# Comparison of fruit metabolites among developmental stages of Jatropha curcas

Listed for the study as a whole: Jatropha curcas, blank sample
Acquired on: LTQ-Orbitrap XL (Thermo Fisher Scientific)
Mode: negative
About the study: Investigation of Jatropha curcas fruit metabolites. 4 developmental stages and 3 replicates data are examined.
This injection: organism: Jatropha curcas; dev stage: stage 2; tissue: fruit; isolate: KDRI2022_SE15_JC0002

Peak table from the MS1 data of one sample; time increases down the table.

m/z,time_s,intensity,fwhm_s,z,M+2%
203.019,579,1.8e6,7,-,-
395.045,581,1.5e6,7,-,-
191.019,582,9.0e7,12,1,1
383.045,582,1.1e7,8,1,2
129.019,582,1.7e6,12,1,-
111.009,586,7.0e6,10,1,-
1021.344,586,1.1e6,15,1,17
220.959,596,3.8e6,38,-,-
161.045,596,2.2e6,42,-,-
207.050,598,3.4e6,140,1,-
179.056,606,5.1e6,36,-,-
331.066,606,1.2e6,14,1,-
133.050,610,1.2e6,26,1,-
218.962,629,6.1e6,168,1,63
348.101,631,5.9e6,163,-,-
697.210,631,1.2e6,106,1,-
568.070,631,1.1e6,107,1,65
394.107,633,1.2e6,148,1,-
611.142,635,7.5e6,14,1,7
173.009,635,1.1e6,21,1,-
225.061,672,1.3e7,89,-,-
179.056,672,4.6e6,16,-,-
161.045,673,2.0e6,83,-,-
160.956,684,1.5e6,102,-,-
147.030,696,1.9e6,12,-,-
289.067,698,2.1e7,10,1,1
243.062,698,9.4e6,10,1,1
592.170,698,6.9e6,10,1,4
463.030,698,3.2e6,10,1,60
279.038,698,2.6e6,10,1,25
117.019,698,1.9e6,5,-,-
361.088,701,3.1e6,10,1,1
765.228,703,1.3e6,9,1,8
147.030,705,3.2e6,11,1,-
117.019,707,1.2e7,9,-,-
466.127,712,1.8e6,12,1,3
161.045,717,2.1e6,12,-,-
221.030,719,1.2e6,11,-,-
179.056,721,4.4e6,51,-,-
346.055,722,2.5e6,7,1,-
160.956,728,1.6e6,42,1,62
207.059,728,1.2e6,37,-,-
115.003,731,7.5e6,5,-,-
115.003,733,9.6e6,16,-,-
161.045,733,5.9e6,11,1,-
331.066,733,4.0e6,9,1,-
174.077,733,3.2e6,14,1,-
334.972,733,1.1e6,18,1,66
464.112,735,3.2e6,18,-,-
493.118,738,1.8e6,9,1,-
161.009,738,1.5e6,16,1,-
231.014,740,2.4e6,14,1,-
115.003,742,9.7e6,9,1,1
161.045,742,6.6e6,9,-,-
382.099,744,7.0e6,7,1,-
615.197,744,3.4e6,9,1,-
302.065,744,1.7e6,9,1,24
486.057,744,1.5e6,9,1,61
312.094,745,1.4e7,9,1,1
339.129,745,1.2e6,14,1,-
614.158,761,1.4e6,11,1,4
663.140,765,1.1e8,17,1,8
331.066,765,6.6e7,25,1,2
995.214,765,1.1e7,15,1,10
1327.287,765,2.3e6,12,2,-
1493.323,765,1.6e6,12,2,-
551.035,769,1.7e6,29,1,69
680.175,771,3.6e6,12,-,-
367.043,771,1.3e6,31,1,30
474.081,771,1.1e6,8,1,-
179.056,779,4.5e6,32,-,-
161.045,781,2.4e6,32,-,-
160.956,781,1.4e6,19,-,-
295.103,788,3.2e6,10,1,-
627.176,790,1.5e6,9,1,5
271.045,791,2.0e6,12,1,-
551.035,791,1.2e6,15,1,64
331.066,793,2.9e7,17,1,2
663.139,793,1.0e7,10,1,6
680.175,793,2.7e6,15,1,5
377.072,793,2.0e6,12,1,-
367.043,793,1.2e6,14,1,31
411.023,798,1.4e6,15,1,4
169.014,798,1.2e6,15,1,-
490.979,805,5.0e6,15,-,-
244.986,805,4.5e6,15,1,-
160.956,807,1.4e6,24,-,-
161.045,808,2.5e6,72,-,-
348.101,815,5.7e6,75,1,1
207.051,815,3.7e6,58,-,-
394.107,815,1.4e6,75,1,-
218.962,817,5.7e6,56,1,64
179.056,817,4.2e6,17,-,-
680.175,826,3.1e6,12,1,6
551.035,826,1.4e6,12,1,69
367.043,826,1.4e6,12,1,29
331.066,827,2.8e7,12,1,1
663.139,827,8.9e6,8,1,5
271.045,827,2.1e6,12,1,-
825.192,829,2.8e6,7,1,8
493.118,831,1.1e7,10,1,3
218.962,832,5.3e6,29,-,-
207.051,832,3.7e6,32,-,-
539.124,832,2.9e6,8,1,2
179.056,834,4.2e6,24,-,-
160.956,837,1.5e6,43,-,-
592.159,846,2.8e6,12,1,4
487.108,848,2.4e7,8,1,2
243.050,848,2.3e7,10,1,1
587.123,850,2.0e7,8,1,4
343.066,850,1.7e7,10,1,2
687.139,850,3.2e6,8,1,5
692.175,850,1.2e6,12,1,7
413.071,853,1.9e7,10,1,2
513.087,853,3.6e6,8,1,3
169.014,856,1.0e8,8,1,1
339.035,858,4.0e7,9,1,1
125.024,858,1.2e7,9,1,1
170.017,858,8.1e6,11,1,1
518.122,858,4.7e6,16,1,3
581.044,864,4.1e6,8,1,3
411.022,865,5.9e7,11,1,4
241.002,865,1.9e6,9,1,3
823.053,865,1.4e6,8,1,5
487.108,877,2.2e6,9,1,-
348.101,879,5.8e6,235,-,-
401.108,880,1.8e6,9,1,-
160.956,886,1.6e6,25,-,-
170.045,891,2.3e6,9,1,-
375.056,898,1.9e6,23,1,2
831.087,902,3.6e6,14,1,9
218.103,905,9.6e6,11,1,-
437.213,905,1.7e6,7,1,-
567.211,905,1.6e6,9,1,-
331.066,914,6.6e6,7,1,1
243.050,916,1.9e6,7,1,-
483.076,916,1.7e6,9,1,3
817.072,921,3.4e6,104,1,-
131.035,925,4.3e6,5,-,-
759.197,928,1.7e6,9,1,6
131.035,930,1.3e7,7,1,1
480.143,930,1.1e6,11,1,-
131.035,932,1.3e7,9,1,1
129.019,932,2.8e6,9,1,-
445.097,932,1.2e6,9,1,-
313.056,935,6.6e6,12,1,1
831.087,935,3.2e6,12,1,10
295.045,935,1.4e6,11,1,-
301.056,939,1.8e6,9,1,-
483.076,941,2.6e6,9,1,2
179.056,942,4.4e6,67,-,-
160.956,946,1.7e6,214,-,-
207.059,946,1.2e6,230,-,-
351.071,949,2.3e6,7,1,-
153.019,949,1.7e6,5,1,-
285.024,951,2.5e6,11,1,-
179.056,953,4.9e6,56,-,-
759.197,955,1.2e6,9,1,6
161.045,958,2.6e6,14,-,-
483.076,983,2.5e7,12,1,3
331.066,983,3.0e6,10,1,-
627.155,983,1.8e6,10,1,5
967.160,983,1.1e6,8,1,11
220.959,988,3.7e6,240,-,-
394.107,988,1.3e6,170,-,-
184.061,992,1.4e6,9,1,-
206.045,997,2.0e6,11,-,-
353.087,1002,5.0e6,9,1,-
218.962,1004,5.7e6,238,1,-
179.056,1004,4.6e6,11,-,-
697.210,1004,1.2e6,157,-,-
189.076,1006,1.5e6,9,1,-
459.208,1008,2.6e6,9,1,-
799.061,1009,4.8e6,97,1,8
161.045,1009,2.4e6,26,-,-
497.129,1025,1.2e7,10,1,3
451.123,1025,8.0e6,8,1,2
487.100,1025,1.2e6,10,1,30
800.232,1025,1.2e6,10,1,12
1049.275,1025,1.1e6,8,1,19
903.254,1025,1.1e6,7,1,11
597.144,1027,1.6e7,14,1,4
198.077,1027,1.9e6,10,1,-
395.155,1029,1.6e6,8,1,-
645.129,1035,1.3e6,8,1,4
483.077,1039,5.2e7,10,1,3
967.161,1039,8.8e6,7,1,11
832.186,1039,2.0e6,10,1,10
519.053,1039,1.8e6,12,1,27
703.046,1039,1.2e6,10,1,56
179.056,1042,4.3e6,18,-,-
285.061,1043,2.3e6,8,1,-
577.133,1047,2.9e6,9,1,4
329.087,1047,1.8e6,9,1,-
161.045,1049,2.7e6,22,-,-
618.560,1052,2.9e6,11,2,-
1256.139,1052,1.6e6,11,1,21
425.165,1054,1.5e6,11,1,-
723.191,1054,1.5e6,9,1,9
395.072,1056,1.4e6,7,1,-
495.077,1057,1.4e6,16,1,3
323.134,1061,1.4e7,9,1,1
207.051,1061,3.9e6,244,1,-
647.275,1061,1.5e6,7,1,-
179.056,1063,5.3e6,10,-,-
161.045,1063,2.9e6,137,-,-
807.087,1066,3.5e6,9,1,8
143.035,1066,2.7e6,11,1,-
985.077,1066,1.3e6,23,1,15
179.056,1068,4.6e6,11,-,-
417.103,1068,1.4e6,9,1,-
425.165,1070,1.3e6,9,1,-
189.076,1071,2.0e6,9,1,-
293.123,1078,8.2e6,9,1,1
663.082,1080,1.4e6,12,1,6
649.066,1082,3.0e6,10,1,5
631.056,1082,1.3e6,12,1,-
681.093,1084,1.4e6,26,-,-
635.087,1085,4.5e6,9,1,5
179.056,1087,4.6e6,40,-,-
969.083,1094,1.1e6,28,-,-
581.149,1095,3.7e7,13,1,5
1125.088,1095,3.8e6,10,1,20
1163.307,1095,3.3e6,10,1,21
577.134,1097,1.4e6,8,1,-
436.088,1100,2.0e6,8,1,-
463.181,1100,1.8e6,6,1,-
1151.068,1100,1.4e6,10,1,23
575.030,1100,1.1e6,10,2,-
465.103,1104,1.1e7,16,1,2
919.250,1104,2.9e6,10,1,12
803.202,1107,1.2e7,11,1,8
191.056,1107,1.5e6,13,1,-
739.244,1107,1.4e6,10,1,9
447.150,1107,1.1e6,13,1,-
337.092,1108,5.8e7,13,1,1
675.192,1108,5.2e7,10,1,7
163.040,1108,7.1e6,12,1,-
987.167,1108,2.9e6,12,1,13
686.201,1112,1.5e6,15,1,-
649.067,1113,5.8e6,20,1,-
631.056,1113,1.3e6,18,1,6
179.056,1120,4.8e6,23,-,-
633.072,1124,2.4e6,9,1,-
969.083,1124,1.7e6,38,1,12
635.087,1124,1.4e6,12,-,-
387.165,1126,1.5e6,12,1,-
348.102,1131,4.6e6,48,1,-
1165.083,1131,2.3e6,17,1,19
582.038,1133,1.1e6,16,2,-
579.134,1136,6.8e6,12,1,5
611.160,1136,1.2e6,15,1,5
1109.094,1140,9.6e6,8,1,14
289.071,1140,8.6e6,10,1,1
335.077,1140,8.2e6,10,1,1
579.149,1140,2.5e6,7,1,6
427.181,1140,2.3e6,8,-,-
554.043,1140,1.9e6,10,2,-
387.165,1140,1.9e6,10,1,-
638.180,1140,1.5e6,10,1,6
179.056,1141,4.6e6,17,-,-
367.103,1148,4.8e6,10,1,-
481.134,1150,2.6e7,10,1,3
435.129,1150,1.6e7,10,1,2
871.265,1150,8.2e6,7,1,10
784.238,1150,3.1e6,8,1,6
803.239,1150,2.9e6,8,1,9
655.098,1150,2.1e6,10,1,54
471.105,1150,1.9e6,10,1,28
427.181,1153,2.6e6,10,1,-
965.052,1153,1.1e6,8,1,13
635.087,1155,2.4e7,8,1,5
671.064,1155,1.1e6,6,1,25
951.072,1163,1.1e8,15,1,15
1427.112,1163,7.9e6,10,2,-
475.033,1165,6.6e6,15,2,-
951.574,1165,6.5e6,12,1,3
987.049,1165,1.1e6,15,1,28
1030.083,1170,3.0e6,10,2,-
959.070,1171,1.2e6,14,2,-
1109.093,1173,4.4e7,11,1,16
1109.596,1173,4.3e6,8,1,3
1038.081,1173,2.3e6,8,2,-
967.067,1174,1.6e7,11,1,10
554.043,1174,8.3e6,14,2,-
483.030,1176,3.1e6,13,2,-
179.056,1182,4.2e6,29,-,-
1127.105,1182,3.0e6,13,1,17
427.181,1182,1.9e6,8,1,1
183.030,1184,4.8e6,5,-,-
532.138,1191,2.7e6,14,1,4
183.030,1192,6.0e7,11,1,1
367.066,1192,7.4e6,8,1,1
184.033,1192,5.1e6,8,1,-
563.139,1194,2.2e7,9,1,4
1127.286,1194,1.4e6,6,1,20
787.098,1197,1.2e6,9,1,9
449.108,1198,8.9e6,16,1,2
1133.094,1198,2.0e6,11,1,18
603.134,1200,2.5e7,9,1,5
179.056,1203,4.2e6,22,-,-
475.032,1206,2.7e6,19,2,-
337.092,1208,1.4e6,9,1,-
969.083,1210,6.9e6,18,1,11
351.129,1210,2.5e6,9,1,-
603.062,1217,1.8e6,16,1,6
461.166,1219,1.3e6,9,1,-
562.041,1221,9.1e6,13,2,-
1125.089,1221,7.7e6,11,1,14
553.035,1221,6.5e6,11,2,-
1107.077,1221,2.7e6,11,1,-
466.027,1221,1.2e6,28,2,-
337.092,1223,1.5e6,11,1,-
585.043,1223,1.3e6,13,2,-
861.063,1225,1.9e6,36,1,10
815.057,1225,1.2e6,34,-,-
773.083,1226,1.9e6,18,1,10
1105.089,1228,1.7e6,24,-,-
439.181,1230,1.2e7,10,1,2
447.092,1231,4.4e7,11,1,2
895.192,1231,2.3e7,8,1,11
1343.292,1231,2.3e6,8,1,25
1103.083,1236,1.1e7,20,1,-
551.038,1239,2.4e6,17,2,-
179.056,1244,4.6e6,55,-,-
1165.083,1248,1.6e7,13,1,15
1165.585,1248,1.6e6,9,1,-
582.038,1250,3.3e6,11,2,-
489.103,1250,2.7e6,9,1,2
573.033,1250,2.0e6,14,2,-
447.092,1254,2.0e7,11,1,2
493.098,1254,1.4e7,11,1,3
895.192,1254,8.4e6,7,1,12
796.202,1254,2.0e6,11,1,9
667.062,1254,1.4e6,11,1,59
483.069,1254,1.3e6,11,1,28
661.067,1257,3.3e6,12,1,5
439.181,1259,8.6e6,9,1,2
393.176,1259,1.4e6,9,1,-
831.089,1261,1.5e6,11,1,8
483.030,1264,7.0e6,32,2,-
474.025,1264,5.9e6,30,2,-
465.019,1264,3.4e6,30,2,-
967.569,1266,2.2e6,25,1,3
509.223,1270,2.2e6,9,1,-
787.098,1271,2.1e7,9,1,8
393.046,1271,1.2e6,18,2,-
967.067,1278,3.9e7,37,1,13
931.046,1278,3.6e6,32,1,12
1433.094,1278,1.1e6,23,2,-
949.056,1280,1.7e7,34,1,10
958.063,1280,1.2e6,27,2,-
535.108,1285,2.8e6,9,1,4
465.103,1285,1.2e6,9,1,-
489.102,1287,7.3e6,9,1,3
1165.084,1293,7.8e6,11,1,17
582.038,1293,2.2e6,15,2,-
476.040,1298,1.8e6,9,2,-
179.056,1300,4.7e6,9,-,-
839.335,1302,2.8e6,9,1,10
161.045,1305,2.3e6,195,-,-
755.145,1305,1.8e6,13,1,8
179.056,1307,5.1e6,33,-,-
593.149,1311,9.7e6,8,1,5
587.139,1314,1.4e7,9,1,5
567.207,1314,1.6e6,6,1,5
780.207,1316,1.5e6,9,1,7
863.202,1317,6.3e6,6,1,9
901.156,1317,1.7e6,8,2,-
617.150,1317,1.1e6,11,1,6
685.103,1319,5.5e6,9,2,-
1155.161,1319,1.2e6,6,2,-
469.051,1320,2.2e7,10,2,-
939.109,1320,2.0e7,9,1,9
939.611,1320,1.6e6,7,1,-
169.014,1321,1.4e6,14,1,-
935.078,1323,1.5e6,12,1,9
467.035,1324,8.7e6,8,2,-
476.040,1324,3.3e6,9,2,-
509.223,1324,1.6e6,10,1,-
953.088,1326,2.9e7,17,1,12
431.097,1331,5.2e7,11,1,2
863.202,1331,7.8e6,8,1,9
909.208,1331,1.2e6,8,1,16
179.056,1340,5.2e6,8,-,-
453.197,1344,3.4e6,9,1,1
179.056,1345,5.1e6,12,-,-
939.108,1349,1.7e6,18,1,17
447.092,1351,3.4e6,9,1,-
493.097,1351,1.6e6,9,1,-
463.087,1352,2.2e6,11,1,-
288.998,1352,1.3e6,14,1,-
570.056,1356,2.8e6,9,2,-
207.059,1360,1.1e6,49,-,-
441.197,1363,1.3e6,9,1,-
603.097,1363,1.1e6,9,1,-
179.056,1368,5.0e6,18,-,-
379.030,1370,4.4e6,11,1,1
567.170,1372,2.4e6,9,1,4
545.055,1372,1.9e6,12,2,-
